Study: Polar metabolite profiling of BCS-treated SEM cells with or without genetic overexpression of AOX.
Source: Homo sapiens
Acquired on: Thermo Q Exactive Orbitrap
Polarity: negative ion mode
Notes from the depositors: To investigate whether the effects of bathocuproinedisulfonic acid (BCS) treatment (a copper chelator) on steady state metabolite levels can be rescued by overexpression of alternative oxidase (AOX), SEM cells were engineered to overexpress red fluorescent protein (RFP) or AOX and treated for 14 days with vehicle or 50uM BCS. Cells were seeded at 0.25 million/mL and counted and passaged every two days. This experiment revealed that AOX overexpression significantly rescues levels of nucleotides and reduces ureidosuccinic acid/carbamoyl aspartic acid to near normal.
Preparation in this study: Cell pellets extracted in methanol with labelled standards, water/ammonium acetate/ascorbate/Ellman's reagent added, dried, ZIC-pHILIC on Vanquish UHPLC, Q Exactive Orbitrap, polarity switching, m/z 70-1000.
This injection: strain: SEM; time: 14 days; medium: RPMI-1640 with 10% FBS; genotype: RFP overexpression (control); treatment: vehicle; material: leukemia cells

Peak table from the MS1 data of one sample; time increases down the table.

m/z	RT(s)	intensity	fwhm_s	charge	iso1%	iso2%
134.986	1065	5.8e4	8	-	-	-
112.987	1067	1.2e5	6	-	-	-
152.035	1067	7.2e4	319	-	-	-
109.041	1067	6.5e4	317	-	-	-
328.879	1067	5.5e4	6	-	-	-
89.024	1068	7.4e5	144	-	-	-
248.895	1070	1.7e5	16	-	-	-
140.934	1070	1.3e5	10	-	-	-
200.957	1070	7.2e4	12	-	-	-
266.929	1071	1.4e5	13	-	-	-
350.870	1071	1.2e5	6	-	-	-
222.915	1071	8.1e4	5	-	-	-
228.963	1071	5.4e4	6	-	-	-
80.012	1072	1.3e6	38	-	-	-
138.020	1072	9.9e5	35	-	-	-
162.952	1072	3.6e5	9	-	-	-
129.019	1072	3.3e5	20	-	-	-
228.943	1072	3.1e5	7	-	-	-
84.991	1072	1.5e5	23	-	-	-
372.894	1074	1.1e5	37	-	-	-
363.886	1074	1.1e5	4	-	-	-
164.978	1074	1.0e6	32	-	-	-
246.898	1074	4.5e5	24	-	-	-
188.930	1074	2.7e5	9	-	-	-
79.865	1074	2.4e5	9	-	-	-
838.397	1074	1.7e5	6	-	-	-
394.852	1074	1.4e5	23	-	-	-
387.879	1074	1.2e5	10	-	-	-
112.988	1074	1.2e5	6	-	-	-
402.372	1074	1.1e5	22	-	-	-
359.891	1074	1.0e5	15	-	-	-
70.313	1074	9.4e4	6	-	-	-
85.752	1074	8.9e4	7	-	-	-
408.856	1074	8.5e4	4	-	-	-
378.911	1074	7.9e4	9	-	-	-
74.962	1074	6.1e4	6	-	-	-
335.054	1075	6.9e4	15	-	-	-
171.960	1075	4.6e5	29	-	-	-
706.784	1075	3.7e5	19	-	-	-
73.978	1075	1.5e5	7	-	-	-
72.534	1075	1.0e5	7	-	-	-
129.031	1075	1.0e5	333	-	-	-
286.973	1075	6.4e4	3	-	-	-
482.871	1077	1.4e6	25	-	-	-
498.819	1077	1.4e5	22	-	-	-
294.876	1077	1.4e5	28	-	-	-
190.955	1077	1.1e6	31	-	-	-
163.963	1077	7.0e5	32	-	-	-
228.943	1077	4.8e5	10	-	-	-
162.966	1077	4.3e5	15	-	-	-
180.926	1077	4.1e5	28	-	-	-
759.766	1077	3.9e5	19	-	-	-
203.987	1077	3.8e5	31	-	-	-
408.884	1077	3.2e5	16	-	-	-
931.195	1077	2.8e5	18	-	-	-
182.989	1077	2.6e5	34	-	-	-
812.748	1077	2.3e5	16	-	-	-
182.923	1077	2.2e5	26	-	-	-
694.804	1077	1.8e5	13	-	-	-
246.942	1077	1.7e5	19	-	-	-
580.814	1077	1.7e5	13	-	-	-
76.200	1077	1.4e5	7	-	-	-
102.990	1077	1.2e5	18	-	-	-
590.815	1077	7.3e4	12	-	-	-
484.878	1077	6.9e4	6	-	-	-
460.826	1077	6.7e4	13	-	-	-
523.866	1077	6.6e4	12	-	-	-
444.893	1077	6.3e4	15	-	-	-
400.813	1078	1.9e5	23	-	-	-
646.791	1078	1.8e5	19	-	-	-
683.778	1078	1.6e5	18	3	62	-
600.817	1078	1.3e5	18	-	-	-
648.120	1078	1.0e5	9	-	-	-
654.301	1078	8.1e4	12	-	-	-
456.894	1078	6.6e4	6	-	-	-
362.891	1078	9.7e5	25	-	-	-
189.943	1078	8.3e5	34	-	-	-
402.884	1078	7.7e5	25	-	-	-
296.908	1078	7.7e5	28	1	16	-
873.384	1078	7.2e5	18	-	-	-
468.855	1078	6.5e5	23	-	-	-
895.373	1078	6.1e5	19	-	-	-
613.301	1078	5.4e5	19	1	25	-
633.297	1078	5.1e5	18	2	79	-
150.962	1078	3.7e5	25	-	-	-
673.799	1078	2.9e5	16	-	-	-
392.855	1078	2.8e5	19	-	-	-
825.063	1078	2.7e5	16	-	-	-
244.963	1078	2.5e5	26	-	-	-
865.730	1078	2.1e5	22	-	-	-
271.946	1078	1.9e5	24	-	-	-
82.973	1078	1.7e5	19	-	-	-
229.025	1078	1.6e5	12	-	-	-
185.976	1078	1.5e5	29	-	-	-
349.390	1078	1.3e5	10	-	-	-
205.974	1078	1.3e5	13	-	-	-
188.871	1078	1.2e5	32	-	-	-
478.857	1078	1.1e5	10	-	-	-
228.842	1078	1.1e5	7	-	-	-
350.930	1078	1.0e5	9	-	-	-
127.002	1078	9.3e4	7	-	-	-
412.886	1078	8.8e4	27	-	-	-
560.317	1079	4.8e5	19	-	-	-
400.923	1079	2.3e5	25	-	-	-
334.938	1079	1.9e5	28	-	-	-
294.869	1079	1.9e5	26	-	-	-
294.938	1079	1.8e5	28	-	-	-
458.827	1079	1.7e5	23	-	-	-
228.908	1079	1.6e5	25	-	-	-
334.929	1079	1.6e5	25	-	-	-
228.955	1079	1.5e5	29	-	-	-
294.931	1079	1.5e5	25	-	-	-
228.951	1079	1.4e5	26	-	-	-
440.924	1079	1.3e5	25	-	-	-
440.797	1079	1.2e5	22	-	-	-
441.864	1080	1.2e6	22	-	-	-
230.936	1080	1.0e6	28	-	-	-
522.863	1080	7.8e5	22	-	-	-
772.250	1080	7.3e5	19	2	68	-
666.282	1080	7.0e5	16	2	69	-
754.088	1080	6.9e5	19	-	-	-
442.865	1080	6.8e5	22	-	-	-
480.853	1080	6.3e5	22	-	-	-
588.836	1080	5.2e5	23	-	-	-
162.953	1080	4.2e5	10	-	-	-
726.780	1080	3.3e5	16	-	-	-
79.865	1080	3.3e5	7	-	-	-
352.863	1080	3.3e5	23	-	-	-
548.828	1080	3.0e5	22	-	-	-
754.422	1080	2.5e5	13	3	91	-
692.785	1080	2.4e5	18	-	-	-
951.194	1080	2.0e5	10	-	-	-
732.429	1080	1.9e5	6	-	-	-
898.710	1080	1.6e5	18	-	-	-
257.922	1080	1.2e5	10	-	-	-
483.874	1080	1.2e5	19	-	-	-
141.017	1080	1.1e5	15	-	-	-
458.909	1080	1.1e5	8	-	-	-
191.950	1080	1.1e5	12	-	-	-
295.037	1080	9.9e4	28	-	-	-
401.077	1080	9.0e4	15	-	-	-
352.945	1080	8.5e4	10	-	-	-
507.835	1081	8.3e5	25	1	50	-
286.890	1081	3.9e5	22	-	-	-
567.831	1081	2.3e5	16	-	-	-
574.821	1081	2.0e5	16	-	-	-
674.301	1081	7.4e4	7	-	-	-
314.900	1081	1.3e6	23	1	9	-
256.927	1081	1.2e6	28	-	-	-
802.741	1081	1.1e6	20	-	-	-
144.975	1081	1.1e6	23	-	-	-
950.693	1081	8.6e5	18	-	-	-
970.689	1081	7.0e5	20	-	-	-
983.678	1081	6.6e5	20	-	-	-
732.095	1081	5.3e5	13	-	-	-
825.231	1081	4.9e5	20	-	-	-
91.639	1081	4.9e5	22	-	-	-
508.835	1081	4.3e5	22	-	-	-
898.211	1081	3.4e5	19	-	-	-
654.793	1081	3.0e5	16	-	-	-
156.955	1081	2.1e5	25	-	-	-
73.978	1081	2.0e5	9	-	-	-
91.638	1081	1.6e5	22	-	-	-
335.398	1081	1.6e5	4	-	-	-
82.087	1081	1.6e5	13	-	-	-
87.974	1081	1.6e5	6	-	-	-
399.884	1081	1.6e5	3	-	-	-
392.938	1081	1.5e5	7	-	-	-
163.994	1081	1.5e5	21	-	-	-
840.763	1081	1.5e5	15	-	-	-
140.934	1081	1.4e5	6	-	-	-
100.002	1081	1.4e5	25	-	-	-
122.931	1081	1.3e5	6	-	-	-
83.726	1081	9.7e4	26	-	-	-
374.889	1081	9.7e4	16	-	-	-
348.911	1081	8.7e4	15	-	-	-
73.727	1081	7.6e4	26	-	-	-
484.850	1082	5.8e5	23	-	-	-
683.444	1082	4.5e5	19	-	-	-
284.958	1082	1.1e5	22	-	-	-
293.920	1082	1.1e5	23	-	-	-
469.854	1082	6.3e4	9	-	-	-
96.988	1083	1.3e6	35	-	-	-
908.711	1083	1.3e6	20	1	16	-
272.921	1083	1.1e6	16	-	-	-
296.920	1083	1.0e6	25	-	-	-
82.975	1083	9.1e5	22	-	-	-
838.063	1083	7.8e5	18	-	-	-
719.266	1083	7.1e5	19	2	99	-
686.281	1083	7.0e5	19	2	68	-
739.261	1083	6.8e5	20	2	86	-
164.964	1083	6.4e5	29	-	-	-
547.828	1083	6.1e5	23	-	-	-
277.925	1083	5.8e5	27	-	-	-
614.804	1083	5.6e5	20	-	-	-
792.245	1083	5.5e5	19	2	54	-
779.763	1083	3.1e5	16	-	-	-
124.972	1083	3.0e5	35	-	-	-
696.774	1083	2.9e5	15	-	-	-
124.001	1083	2.7e5	32	-	-	-
